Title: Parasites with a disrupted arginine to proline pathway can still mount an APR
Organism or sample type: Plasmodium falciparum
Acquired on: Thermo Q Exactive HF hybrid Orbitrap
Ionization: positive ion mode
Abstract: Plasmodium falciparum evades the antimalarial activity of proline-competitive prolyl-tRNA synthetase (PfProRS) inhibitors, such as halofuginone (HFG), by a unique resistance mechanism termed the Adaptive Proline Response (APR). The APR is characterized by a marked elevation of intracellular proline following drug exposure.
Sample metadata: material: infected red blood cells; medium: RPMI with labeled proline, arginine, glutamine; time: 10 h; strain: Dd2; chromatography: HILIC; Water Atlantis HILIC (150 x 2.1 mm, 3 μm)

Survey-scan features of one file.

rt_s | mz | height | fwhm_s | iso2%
335 | 751.544 | 4.7e6 | 5 | -
335 | 724.526 | 9.3e6 | 3 | 10
337 | 768.551 | 8.7e6 | 4 | -
337 | 766.536 | 8.2e6 | 4 | -
337 | 764.520 | 7.3e6 | 3 | -
338 | 769.555 | 4.1e6 | 4 | -
338 | 214.089 | 2.2e7 | 4 | -
339 | 740.521 | 1.6e7 | 4 | -
340 | 702.541 | 4.4e6 | 3 | 10
341 | 744.552 | 9.7e6 | 3 | -
341 | 332.330 | 4.5e7 | 4 | 3
341 | 742.537 | 1.1e7 | 3 | -
343 | 718.536 | 2.5e7 | 4 | 11
343 | 716.521 | 1.4e7 | 4 | -
345 | 304.299 | 3.4e7 | 5 | 2
347 | 214.089 | 3.0e7 | 3 | 4
348 | 214.089 | 2.5e7 | 4 | -
350 | 300.289 | 1.9e7 | 5 | 2
350 | 186.221 | 5.9e7 | 3 | 1
353 | 214.089 | 2.3e7 | 3 | -
354 | 358.367 | 4.8e6 | 6 | -
354 | 288.289 | 1.7e7 | 2 | -
355 | 316.320 | 7.6e6 | 8 | -
359 | 214.089 | 2.7e7 | 10 | -
359 | 288.289 | 2.9e7 | 8 | 1
360 | 130.159 | 6.7e6 | 4 | -
361 | 198.185 | 4.9e6 | 20 | -
361 | 186.221 | 5.2e7 | 3 | -
363 | 130.159 | 1.7e7 | 2 | -
363 | 198.185 | 4.7e6 | 3 | -
364 | 558.318 | 6.5e6 | 3 | -
365 | 130.159 | 2.6e7 | 2 | -
365 | 187.225 | 4.3e6 | 4 | -
366 | 214.089 | 2.4e7 | 3 | -
366 | 556.302 | 4.3e6 | 3 | -
366 | 130.159 | 3.3e7 | 1 | -
367 | 530.287 | 1.5e7 | 3 | 4
368 | 130.159 | 3.3e7 | 1 | -
368 | 214.089 | 2.4e7 | 1 | -
369 | 508.302 | 4.7e6 | 3 | 4
369 | 130.159 | 2.8e7 | 2 | -
372 | 130.159 | 1.6e7 | 3 | -
373 | 277.089 | 7.9e6 | 6 | -
374 | 214.089 | 2.5e7 | 7 | 4
375 | 130.159 | 5.7e6 | 1 | -
376 | 130.159 | 4.8e6 | 2 | -
378 | 214.089 | 2.5e7 | 5 | 4
380 | 170.081 | 2.4e7 | 4 | -
381 | 198.185 | 4.8e6 | 23 | -
381 | 186.221 | 1.6e7 | 17 | -
382 | 214.089 | 2.2e7 | 2 | -
385 | 214.089 | 2.2e7 | 14 | -
388 | 203.052 | 6.6e6 | 6 | 1
390 | 293.083 | 8.1e6 | 8 | 2
396 | 198.185 | 4.6e6 | 6 | -
398 | 214.089 | 2.1e7 | 3 | -
398 | 186.221 | 1.0e7 | 2 | -
400 | 766.572 | 6.8e6 | 3 | -
401 | 114.066 | 5.6e6 | 2 | -
401 | 205.097 | 5.3e6 | 1 | -
401 | 188.070 | 4.5e6 | 1 | -
402 | 782.566 | 5.9e7 | 3 | -
402 | 214.089 | 1.9e7 | 7 | -
402 | 188.070 | 9.3e6 | 1 | 1
403 | 780.551 | 5.0e6 | 3 | -
403 | 768.588 | 4.7e6 | 3 | -
403 | 205.097 | 1.4e7 | 3 | 1
403 | 744.588 | 1.2e7 | 3 | 11
403 | 742.573 | 5.8e6 | 3 | -
403 | 788.612 | 3.9e7 | 3 | 12
404 | 786.597 | 7.5e7 | 3 | -
404 | 784.582 | 3.0e7 | 3 | -
404 | 730.573 | 4.1e6 | 4 | 11
405 | 428.372 | 2.8e7 | 4 | 4
406 | 774.598 | 4.1e6 | 4 | -
407 | 760.580 | 1.6e8 | 4 | 12
407 | 758.566 | 1.4e8 | 4 | -
407 | 84.507 | 4.9e6 | 3 | -
407 | 84.284 | 4.1e6 | 3 | -
407 | 426.357 | 7.3e6 | 4 | -
409 | 746.604 | 7.0e6 | 4 | -
409 | 756.551 | 6.2e6 | 5 | -
409 | 746.568 | 4.2e6 | 4 | -
409 | 732.552 | 1.3e7 | 3 | -
410 | 734.567 | 7.8e7 | 3 | 12
411 | 186.221 | 6.6e6 | 4 | -
411 | 720.588 | 4.5e6 | 4 | 11
411 | 214.089 | 2.4e7 | 6 | -
412 | 400.341 | 1.4e7 | 3 | 3
412 | 706.536 | 7.9e6 | 3 | 10
413 | 186.221 | 7.5e6 | 4 | 1
413 | 120.081 | 6.0e6 | 1 | -
414 | 166.086 | 3.0e7 | 1 | -
414 | 174.136 | 1.2e7 | 1 | -
415 | 174.136 | 2.8e7 | 1 | -
415 | 166.086 | 4.7e7 | 1 | -
415 | 167.089 | 5.2e6 | 3 | -
415 | 120.081 | 1.5e7 | 3 | -
416 | 174.136 | 4.3e7 | 2 | -
416 | 173.130 | 4.6e6 | 2 | 3
416 | 198.185 | 4.1e6 | 3 | -
416 | 128.131 | 8.6e6 | 3 | -
417 | 214.089 | 2.1e7 | 1 | -
417 | 138.127 | 2.1e7 | 2 | -
418 | 138.127 | 2.5e7 | 1 | -
419 | 138.127 | 2.9e7 | 3 | 1
419 | 186.221 | 7.0e6 | 5 | -
420 | 182.081 | 6.4e6 | 1 | -
420 | 186.221 | 7.4e6 | 8 | -
421 | 214.089 | 2.0e7 | 8 | -
423 | 182.081 | 1.5e7 | 3 | 1
423 | 622.442 | 8.1e6 | 3 | 7
427 | 132.102 | 4.9e6 | 1 | -
428 | 184.073 | 5.3e6 | 2 | -
428 | 214.089 | 2.1e7 | 2 | -
429 | 86.096 | 1.1e7 | 1 | -
429 | 86.096 | 1.6e7 | 1 | -
429 | 184.073 | 6.0e6 | 3 | -
429 | 186.221 | 4.3e6 | 2 | -
430 | 785.650 | 1.5e7 | 4 | -
430 | 787.666 | 9.6e6 | 5 | 12
430 | 132.102 | 6.0e7 | 1 | -
430 | 86.096 | 1.9e7 | 1 | -
430 | 133.105 | 4.3e6 | 3 | -
430 | 132.102 | 6.2e7 | 1 | -
431 | 214.089 | 1.9e7 | 2 | -
431 | 86.096 | 1.8e7 | 3 | -
432 | 132.102 | 5.0e7 | 2 | -
432 | 759.635 | 4.3e6 | 4 | 13
432 | 214.089 | 1.9e7 | 1 | -
432 | 186.221 | 5.5e6 | 3 | -
433 | 757.619 | 4.4e6 | 4 | -
433 | 214.089 | 1.6e7 | 2 | -
434 | 150.058 | 1.2e7 | 1 | -
434 | 186.221 | 5.9e6 | 4 | -
434 | 132.102 | 9.3e6 | 1 | -
435 | 150.058 | 1.5e7 | 2 | 5
435 | 86.096 | 9.0e6 | 2 | -
436 | 214.089 | 1.6e7 | 1 | -
436 | 86.096 | 1.1e7 | 2 | -
436 | 132.102 | 4.7e7 | 1 | -
436 | 731.604 | 1.9e7 | 4 | 11
436 | 86.096 | 1.6e7 | 1 | -
437 | 86.096 | 3.5e7 | 2 | -
437 | 132.102 | 6.9e7 | 1 | 1
438 | 132.102 | 7.9e7 | 3 | 1
438 | 86.096 | 3.5e7 | 2 | -
438 | 729.589 | 9.8e6 | 4 | -
438 | 86.096 | 3.3e7 | 2 | -
438 | 186.221 | 5.3e6 | 3 | -
438 | 717.588 | 5.1e6 | 4 | 10
438 | 214.089 | 2.0e7 | 2 | -
439 | 86.096 | 2.5e7 | 2 | -
439 | 184.073 | 4.8e6 | 3 | -
439 | 132.102 | 4.6e7 | 1 | -
440 | 86.096 | 2.0e7 | 2 | -
440 | 184.073 | 8.7e6 | 1 | -
440 | 214.089 | 2.3e7 | 3 | -
441 | 78.173 | 6.1e6 | 4 | -
441 | 132.102 | 1.7e7 | 1 | -
441 | 86.096 | 7.9e6 | 3 | -
442 | 132.102 | 1.9e7 | 3 | -
442 | 703.572 | 2.0e8 | 4 | 10
442 | 701.557 | 1.9e7 | 4 | -
442 | 86.096 | 6.1e6 | 1 | -
443 | 689.557 | 1.1e7 | 3 | 9
444 | 725.554 | 1.4e7 | 8 | 10
444 | 214.089 | 1.9e7 | 4 | -
444 | 90.976 | 6.0e6 | 1 | -
445 | 675.541 | 8.5e6 | 3 | 8
445 | 90.976 | 2.9e7 | 1 | -
446 | 226.951 | 1.8e8 | 1 | -
446 | 697.523 | 5.9e6 | 4 | 8
447 | 90.976 | 6.6e7 | 1 | -
447 | 158.964 | 6.3e7 | 2 | -
447 | 90.976 | 9.5e7 | 2 | -
448 | 226.951 | 3.5e8 | 7 | 1
448 | 158.964 | 8.0e7 | 6 | -
448 | 430.912 | 6.8e7 | 6 | -
448 | 362.925 | 6.3e7 | 6 | -
448 | 498.900 | 3.7e7 | 6 | -
448 | 566.887 | 2.5e7 | 6 | 4
448 | 294.938 | 2.2e7 | 7 | 2
448 | 634.874 | 1.9e7 | 6 | 4
448 | 702.861 | 1.6e7 | 6 | 5
448 | 770.848 | 1.2e7 | 6 | 3
449 | 431.916 | 4.8e6 | 6 | -
449 | 90.976 | 1.1e8 | 3 | -
449 | 228.955 | 4.2e6 | 4 | -
452 | 90.976 | 8.4e7 | 1 | -
452 | 90.976 | 7.8e7 | 2 | -
453 | 214.089 | 1.8e7 | 4 | -
454 | 90.976 | 4.3e7 | 1 | -
455 | 90.976 | 4.8e7 | 2 | -
456 | 90.976 | 3.1e7 | 2 | -
456 | 214.089 | 2.1e7 | 5 | -
457 | 226.951 | 8.3e7 | 5 | -
457 | 90.976 | 2.7e7 | 1 | -
457 | 158.964 | 2.1e7 | 5 | -
457 | 162.050 | 5.5e6 | 3 | -
